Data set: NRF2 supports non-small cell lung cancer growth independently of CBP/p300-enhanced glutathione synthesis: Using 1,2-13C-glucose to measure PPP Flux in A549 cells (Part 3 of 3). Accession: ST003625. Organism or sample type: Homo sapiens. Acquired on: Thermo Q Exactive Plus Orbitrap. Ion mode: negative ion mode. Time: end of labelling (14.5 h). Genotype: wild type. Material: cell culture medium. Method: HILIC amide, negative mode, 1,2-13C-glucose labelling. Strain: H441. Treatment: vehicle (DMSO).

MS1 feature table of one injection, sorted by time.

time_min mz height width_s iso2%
6.51 116.968 1.3e5 3 -
6.51 511.090 1.3e5 1 -
6.51 128.034 1.2e5 15 -
6.51 155.063 9.7e4 4 -
6.52 76.968 1.2e5 2 -
6.52 83.024 1.3e6 4 -
6.52 75.007 3.7e5 22 -
6.53 169.876 1.1e5 4 -
6.53 121.040 9.2e4 2 -
6.54 164.011 3.4e5 62 -
6.54 116.886 1.4e5 3 -
6.54 110.023 9.7e4 9 -
6.54 172.884 8.5e4 4 -
6.54 388.562 8.0e4 4 -
6.55 116.929 2.5e5 3 -
6.55 116.933 3.4e5 2 -
6.55 125.899 1.7e5 3 -
6.56 99.924 1.7e5 5 -
6.56 116.931 1.1e5 4 -
6.56 94.979 1.4e6 59 -
6.57 116.968 1.4e5 4 -
6.57 155.063 1.1e5 4 -
6.57 172.949 1.0e5 3 -
6.57 173.030 8.1e4 4 -
6.57 106.040 5.1e5 1 -
6.58 125.899 1.9e5 3 -
6.58 155.007 1.2e5 3 -
6.59 76.969 1.3e5 2 -
6.60 96.968 1.4e6 27 -
6.60 116.933 3.6e5 2 -
6.60 116.886 1.4e5 2 -
6.60 116.923 1.2e5 6 -
6.60 155.007 1.2e5 1 -
6.60 328.046 1.2e5 23 -
6.60 172.949 8.8e4 4 -
6.60 137.026 9.3e4 11 -
6.60 106.040 5.1e5 3 -
6.60 68.013 2.8e5 2 -
6.60 82.029 1.0e5 4 -
6.60 103.002 1.0e5 11 -
6.61 172.949 8.8e4 4 -
6.62 92.024 1.0e5 3 -
6.62 252.924 1.0e5 14 -
6.63 116.933 3.7e5 1 -
6.63 102.018 1.3e5 3 -
6.64 60.019 2.3e5 3 -
6.64 125.899 1.7e5 3 -
6.65 137.939 9.2e5 38 -
6.65 164.512 9.1e4 5 -
6.66 116.968 1.5e5 3 -
6.66 76.969 1.4e5 4 -
6.66 172.964 1.1e5 30 -
6.66 116.933 3.5e5 2 -
6.66 155.063 1.2e5 3 -
6.66 511.425 9.5e4 6 -
6.66 173.031 9.3e4 5 -
6.67 154.995 1.0e5 21 -
6.67 125.899 1.4e5 2 -
6.68 137.939 9.1e5 3 -
6.68 116.933 3.5e5 1 -
6.68 243.033 2.2e5 28 -
6.68 125.899 1.5e5 2 -
6.68 76.969 1.5e5 2 -
6.69 116.923 1.3e5 4 -
6.70 68.013 2.6e5 1 -
6.70 102.018 1.4e5 2 -
6.71 116.933 3.2e5 1 -
6.71 155.063 1.2e5 5 -
6.71 173.031 9.9e4 5 -
6.72 118.926 5.6e5 38 -
6.72 155.005 2.6e5 1 -
6.72 125.899 2.0e5 1 -
6.72 116.887 1.4e5 2 -
6.72 169.876 8.5e4 11 -
6.72 172.885 8.5e4 2 -
6.72 217.011 1.6e5 33 -
6.72 154.940 8.4e4 2 -
6.73 116.968 1.4e5 4 -
6.73 76.969 1.4e5 7 -
6.73 106.040 4.8e5 2 -
6.73 109.039 3.5e5 1 -
6.73 99.019 1.1e5 1 -
6.73 92.024 8.7e4 4 -
6.74 99.924 2.0e5 17 -
6.74 172.949 9.8e4 8 -
6.75 94.979 1.4e6 12 -
6.75 140.985 3.6e5 51 -
6.75 125.899 1.7e5 2 -
6.75 172.965 1.1e5 12 -
6.76 61.971 2.2e5 2 -
6.76 116.933 3.6e5 4 -
6.76 120.021 1.6e5 6 -
6.76 137.026 9.1e4 2 -
6.78 62.003 2.1e5 3 -
6.78 125.899 1.7e5 2 -
6.78 116.968 1.5e5 3 -
6.78 155.063 1.2e5 3 -
6.78 173.030 1.0e5 3 -
6.78 238.950 8.1e4 3 -
6.79 212.928 9.2e4 6 -
6.79 137.939 1.0e6 5 -
6.79 136.990 5.8e5 96 -
6.79 456.995 8.3e4 21 -
6.80 377.062 3.7e5 5 -
6.80 511.091 8.4e4 8 -
6.80 121.028 5.2e5 55 -
6.80 288.040 8.5e4 3 -
6.80 116.933 3.3e5 3 -
6.80 116.886 1.5e5 4 -
6.81 125.899 1.7e5 2 -
6.81 116.924 1.2e5 1 -
6.81 172.883 1.0e5 3 -
6.81 282.545 1.3e5 6 -
6.83 96.968 1.2e6 9 -
6.83 125.899 1.8e5 3 -
6.83 172.884 9.9e4 2 -
6.84 94.979 1.5e6 7 -
6.84 282.795 9.6e4 7 -
6.85 116.933 3.9e5 2 -
6.85 76.969 1.5e5 3 -
6.85 116.968 1.5e5 3 -
6.85 116.923 1.2e5 7 -
6.85 173.031 1.1e5 4 -
6.85 172.949 9.9e4 11 -
6.86 155.063 1.2e5 4 -
6.87 383.317 1.5e5 4 -
6.87 155.008 1.4e5 2 -
6.88 116.933 3.2e5 2 -
6.88 105.018 8.6e4 5 -
6.88 325.967 8.1e4 30 -
6.89 125.899 1.7e5 3 -
6.89 116.921 1.0e5 2 -
6.89 383.066 1.6e5 2 -
6.90 76.969 1.6e5 4 -
6.90 155.063 1.3e5 5 -
6.91 116.968 1.6e5 5 -
6.91 116.933 3.4e5 2 -
6.91 137.026 8.7e4 2 -
6.92 125.899 1.8e5 2 -
6.93 137.026 1.1e5 2 -
6.93 106.040 8.2e4 2 -
6.93 137.939 1.0e6 10 -
6.93 282.545 1.4e5 2 -
6.94 173.030 1.1e5 5 -
6.94 172.949 9.7e4 3 -
6.94 99.924 1.9e5 4 -
6.94 297.280 9.2e4 10 -
6.94 388.561 8.2e4 2 -
6.95 116.933 3.3e5 4 -
6.96 125.899 1.8e5 4 -
6.96 154.938 1.3e5 4 -
6.96 116.924 1.3e5 3 -
6.96 172.883 1.1e5 5 -
6.97 96.968 9.6e5 2 -
6.97 154.995 1.0e5 2 -
6.98 383.567 8.4e4 2 -
6.99 137.939 9.9e5 3 -
6.99 155.063 1.3e5 5 -
6.99 173.030 1.1e5 5 -
6.99 116.968 1.4e5 5 -
7.00 116.923 1.2e5 2 -
7.00 137.026 1.1e5 10 -
7.00 234.983 8.0e4 15 -
7.01 282.796 1.0e5 2 -
7.02 95.980 8.4e4 4 -
7.02 511.091 8.3e4 1 -
7.03 76.969 1.7e5 2 -
7.03 116.923 1.5e5 2 -
7.03 172.949 1.1e5 4 -
7.03 125.899 1.8e5 4 -
7.04 116.933 3.7e5 4 -
7.04 116.886 1.5e5 4 -
7.04 137.939 9.4e5 1 -
7.05 155.008 1.1e5 1 -
7.06 127.075 8.2e4 2 -
7.07 116.968 1.6e5 3 -
7.07 99.924 2.1e5 22 -
7.07 155.063 1.4e5 3 -
7.07 116.923 1.2e5 3 -
7.07 173.031 1.1e5 3 -
7.08 116.933 3.8e5 2 -
7.08 76.969 1.7e5 4 -
7.08 125.899 1.7e5 3 -
7.08 60.014 1.2e5 9 -
7.09 60.019 2.1e5 3 -
7.09 60.001 1.6e5 3 -
7.09 154.938 1.3e5 7 -
7.10 96.968 8.9e5 18 -
7.11 116.923 1.3e5 3 -
7.12 125.899 1.5e5 2 -
7.13 282.795 8.9e4 6 -
7.14 137.939 1.1e6 6 -
7.14 116.933 3.8e5 2 -
7.14 137.026 1.3e5 4 -
7.14 154.941 8.8e4 5 -
7.14 116.968 1.6e5 4 -
7.14 155.063 1.4e5 5 -
7.14 173.030 1.1e5 5 -
7.15 383.066 1.7e5 4 -
7.15 76.969 1.8e5 3 -
